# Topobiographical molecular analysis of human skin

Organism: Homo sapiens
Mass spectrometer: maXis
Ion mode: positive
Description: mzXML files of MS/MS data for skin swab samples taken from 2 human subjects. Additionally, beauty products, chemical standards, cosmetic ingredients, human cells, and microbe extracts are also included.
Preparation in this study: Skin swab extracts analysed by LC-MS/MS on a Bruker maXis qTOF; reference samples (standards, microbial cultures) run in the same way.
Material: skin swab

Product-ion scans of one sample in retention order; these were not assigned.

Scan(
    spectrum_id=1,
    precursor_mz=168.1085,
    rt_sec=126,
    mass=[94.0411,117.0900,118.9711,121.0513,121.1014,131.1050,140.9315,141.0532,148.0771,149.1174,150.1198,151.1225,152.0468,166.0750],
    height=[4,12,4,7,4,15,4,7,5,100,12,6,5,4]
)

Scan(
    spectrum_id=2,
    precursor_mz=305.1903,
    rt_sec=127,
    mass=[94.0397,121.0642,122.0353,129.1022,136.1112,137.0592,138.0631,152.0614,153.0661,155.0350,168.0565,200.1398,273.1080,281.2005],
    height=[9,5,15,18,5,100,25,9,7,7,7,7,10,6]
)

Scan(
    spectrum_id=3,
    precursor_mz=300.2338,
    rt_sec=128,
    mass=[122.0369,133.0845,137.0587,157.1326,159.0763,177.1123,195.1191,197.1292,239.1465,241.0900,283.1741,284.1750,285.1820,288.1982],
    height=[21,54,100,9,10,32,8,20,10,8,85,16,8,10]
)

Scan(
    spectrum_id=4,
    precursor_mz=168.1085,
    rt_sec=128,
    mass=[109.0640,114.9973,115.0122,117.0928,121.0540,124.0177,130.0633,131.1062,132.1143,139.9983,149.1167,150.1202,155.0325,165.0442],
    height=[8,7,8,26,17,8,10,38,7,8,100,17,7,9]
)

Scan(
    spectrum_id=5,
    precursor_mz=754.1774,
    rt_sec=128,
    mass=[228.1049,285.1143,326.1407,414.2095,419.1704,422.1743,482.9701,566.2325,603.2878,657.4965,677.2666,688.8422,695.0710,752.5788],
    height=[58,100,80,64,60,66,64,68,60,72,74,72,62,64]
)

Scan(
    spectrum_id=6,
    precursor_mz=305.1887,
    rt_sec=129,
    mass=[94.0405,95.0445,105.0319,122.0358,129.1024,137.0589,138.0644,152.0617,154.0711,181.0618,197.0592,241.0852,273.1122,285.1086],
    height=[13,5,4,21,12,100,9,7,6,7,4,9,8,4]
)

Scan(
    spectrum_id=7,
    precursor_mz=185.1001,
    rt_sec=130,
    mass=[97.9683,99.0476,111.0464,112.0445,125.0580,138.0353,139.0404,140.0525,153.0542,154.0607,155.0649,169.0493,169.0840,170.0559],
    height=[6,7,12,10,30,6,14,11,100,57,16,7,6,15]
)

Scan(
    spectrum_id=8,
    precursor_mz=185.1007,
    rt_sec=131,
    mass=[95.0130,97.9676,110.0360,111.0423,123.0424,125.0597,141.0909,153.0547,154.0617,155.0657,169.0493,170.0579],
    height=[6,5,7,5,5,27,5,100,46,6,5,7]
)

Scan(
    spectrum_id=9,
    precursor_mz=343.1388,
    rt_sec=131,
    mass=[105.0327,111.0449,153.0517,160.9147,163.0745,164.0787,181.0488,185.0804,209.0820,214.1200,218.0508,271.0486,326.2233,341.1896],
    height=[34,5,13,6,100,21,20,43,5,6,6,5,5,8]
)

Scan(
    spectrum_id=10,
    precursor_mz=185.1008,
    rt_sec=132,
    mass=[97.9691,110.0336,123.0411,123.0809,125.0592,139.0374,141.0920,153.0537,154.0610,155.0669,165.0899,169.0806,170.0571,183.1354],
    height=[13,15,9,15,41,11,28,100,39,8,13,8,15,8]
)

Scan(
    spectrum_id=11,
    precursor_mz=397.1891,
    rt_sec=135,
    mass=[120.0819,123.0480,167.0698,187.1085,196.0587,209.0766,210.0822,230.1154,255.0090,277.0522,286.0930,333.1322,345.1392,352.1171],
    height=[8,9,23,10,12,100,25,9,9,9,9,14,20,9]
)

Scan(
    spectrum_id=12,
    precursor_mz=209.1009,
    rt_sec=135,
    mass=[87.9149,105.0337,126.0900,136.0117,143.1066,148.0263,149.0607,155.0947,155.1120,163.0709,170.0887,180.9768,190.0807,194.0557],
    height=[32,45,33,32,33,36,100,36,35,32,35,33,33,73]
)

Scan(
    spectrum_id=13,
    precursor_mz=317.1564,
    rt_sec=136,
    mass=[105.0325,149.0597,150.0614,152.0413,185.0785,194.0573,197.0809,209.0795,221.0737,227.0923,235.0900,251.0912,263.0905,281.0976],
    height=[33,100,26,19,19,36,60,30,15,33,15,21,46,16]
)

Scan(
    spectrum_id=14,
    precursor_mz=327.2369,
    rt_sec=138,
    mass=[108.8808,131.0714,133.0855,149.0560,161.9934,177.1129,179.1091,182.0775,239.1500,254.7834,283.1729,284.1740,285.2809,325.1316],
    height=[7,6,100,6,6,40,6,6,15,6,16,10,16,7]
)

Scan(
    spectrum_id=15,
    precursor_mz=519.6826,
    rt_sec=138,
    mass=[129.1024,146.1237,153.0560,171.1102,228.0748,245.0751,246.1683,251.1238,257.0921,283.1496,286.1397,299.2078,342.1891,412.2290],
    height=[100,57,59,69,61,67,59,86,80,73,69,65,63,57]
)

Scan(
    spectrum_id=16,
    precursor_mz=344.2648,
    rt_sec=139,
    mass=[105.0335,106.0383,133.0841,134.0892,163.0749,164.0815,177.0742,177.1121,189.1196,221.1406,292.1563,327.2014,328.2053,330.0770],
    height=[58,8,27,7,100,12,7,17,6,16,6,42,9,7]
)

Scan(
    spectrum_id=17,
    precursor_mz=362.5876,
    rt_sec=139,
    mass=[105.0331,129.1037,143.1161,163.0754,164.0779,171.1138,207.0744,263.1336,319.6743,343.1490,344.1656,347.1797,354.0519,359.8705],
    height=[39,13,19,100,18,18,10,12,10,28,13,11,10,10]
)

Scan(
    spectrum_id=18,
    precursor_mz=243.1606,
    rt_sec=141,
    mass=[105.0380,109.1175,117.0704,129.0666,132.1015,141.0636,163.0758,197.1274,198.0569,198.1346,210.0462,211.1304,225.1217,241.1420],
    height=[8,7,7,12,74,7,7,100,7,12,8,9,20,35]
)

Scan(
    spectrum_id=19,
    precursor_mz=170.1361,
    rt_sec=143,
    mass=[107.0869,108.0795,109.0651,110.0574,112.0765,123.0794,124.1099,127.0988,128.1058,134.0951,135.0787,151.0712,152.1062,153.1111],
    height=[6,6,11,6,5,7,8,5,5,11,6,7,100,27]
)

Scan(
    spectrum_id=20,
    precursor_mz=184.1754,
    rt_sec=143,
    mass=[95.0861,101.0939,105.0689,123.0800,125.1078,141.0884,141.9572,142.1341,151.0754,159.1603,159.9683,167.1060,167.1312,169.0855],
    height=[17,37,24,78,53,52,29,32,49,22,36,28,50,100]
)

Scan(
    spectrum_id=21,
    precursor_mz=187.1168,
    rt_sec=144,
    mass=[95.0859,105.0700,109.0630,117.0698,123.0798,124.0837,127.0718,141.0901,151.0753,152.0770,153.0905,169.0849,170.1170,174.0552],
    height=[13,12,16,6,100,13,6,14,31,14,17,17,8,5]
)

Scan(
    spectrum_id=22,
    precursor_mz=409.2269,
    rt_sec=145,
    mass=[106.0291,124.0387,136.0626,148.1012,175.0736,222.0737,223.0881,250.0714,251.0743,268.0794,269.0883,278.1572,321.1049,370.2216],
    height=[58,79,34,25,25,26,47,56,37,100,46,34,25,25]
)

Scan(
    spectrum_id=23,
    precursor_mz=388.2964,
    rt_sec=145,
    mass=[133.0857,177.1116,207.1375,221.1377,283.1750,327.2016,371.2273,372.2311,373.2326],
    height=[26,26,5,6,4,5,100,20,5]
)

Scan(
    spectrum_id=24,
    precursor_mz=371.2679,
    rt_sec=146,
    mass=[105.0339,128.0622,132.1006,133.0846,134.0932,177.1124,178.1136,184.1519,195.1228,221.1400,239.1455,283.1724,327.1978,368.1740],
    height=[7,7,12,100,19,47,7,8,10,18,11,15,10,7]
)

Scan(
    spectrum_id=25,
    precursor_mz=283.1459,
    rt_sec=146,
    mass=[97.0651,125.0950,127.0750,135.0857,139.0519,149.0949,153.0930,165.0545,165.0937,185.0568,205.1421,265.1371,267.1157,281.1349],
    height=[31,33,31,29,32,59,29,32,49,32,43,43,44,100]
)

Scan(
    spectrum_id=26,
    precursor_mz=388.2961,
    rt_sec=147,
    mass=[133.0855,134.0863,177.1111,221.1353,265.1644,283.1740,327.2003,371.2276,372.2293,373.2303],
    height=[43,5,34,8,6,8,12,100,21,5]
)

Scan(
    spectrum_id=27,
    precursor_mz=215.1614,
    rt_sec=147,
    mass=[95.0988,99.0437,99.0575,127.1123,151.1105,154.1235,155.1066,167.1274,169.1331,179.0241,179.1145,195.0493,197.1374,199.0991],
    height=[13,14,14,15,14,26,100,13,13,17,13,14,15,13]
)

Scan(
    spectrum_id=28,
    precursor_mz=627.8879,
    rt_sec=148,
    mass=[129.1037,201.1241,220.1049,244.1265,253.0914,283.1494,347.6763,352.1612,365.1329,390.7239,458.2194,480.2176,595.2916,596.3172],
    height=[18,21,16,16,41,100,22,23,24,19,21,33,20,33]
)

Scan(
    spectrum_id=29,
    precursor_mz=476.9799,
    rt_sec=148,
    mass=[129.1007,143.1169,171.1109,186.1225,195.1121,210.1298,215.1382,237.1348,245.0750,263.0878,283.1392,383.8604,419.2075,471.2363],
    height=[100,99,98,98,44,50,40,40,37,58,73,37,58,38]
)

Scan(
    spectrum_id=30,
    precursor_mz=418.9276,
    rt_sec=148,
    mass=[106.0505,110.0707,129.1022,181.1059,187.1101,203.0674,221.0761,253.0923,337.1969,383.8690,384.2018,412.8780,413.2123,414.2176],
    height=[84,52,26,27,33,32,89,96,33,31,56,89,100,28]
)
